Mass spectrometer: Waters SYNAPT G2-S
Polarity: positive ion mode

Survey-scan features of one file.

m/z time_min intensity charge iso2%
936.580 11.86 8.6e2 1 -
531.269 11.86 7.5e2 - -
451.373 11.86 1.1e3 - -
611.370 11.86 7.6e2 - -
1020.388 11.87 2.4e3 - -
329.257 11.87 9.8e2 - -
182.196 11.87 7.9e2 - -
980.619 11.87 6.5e2 - -
937.592 11.87 6.4e2 - -
473.354 11.88 1.5e3 1 -
386.302 11.88 6.6e2 - -
468.398 11.89 1.9e3 1 -
575.295 11.89 6.5e2 1 -
848.532 11.94 1.6e3 1 22
557.455 11.94 5.7e2 - -
893.559 11.95 8.1e2 - -
503.689 11.95 7.8e2 - -
517.382 11.95 7.6e2 - -
805.510 11.95 7.1e2 1 -
459.316 11.95 5.7e2 - -
512.426 11.95 1.7e3 1 -
837.557 11.95 7.6e2 - -
365.144 11.95 6.9e2 - -
556.453 11.96 1.4e3 - -
849.543 11.96 6.8e2 - -
892.559 11.96 1.4e3 1 -
804.505 11.98 1.3e3 - -
577.318 11.98 6.9e2 - -
325.221 11.98 6.0e2 - -
859.547 11.98 6.9e2 - -
936.586 11.99 1.2e3 - -
931.546 11.99 1.2e3 - -
912.572 12.00 6.1e2 - -
451.370 12.02 7.1e2 - -
600.480 12.02 1.0e3 - -
644.508 12.02 7.6e2 - -
399.259 12.02 3.5e3 - -
643.328 12.02 8.8e2 - -
299.169 12.03 8.5e2 - -
622.347 12.03 8.0e2 - -
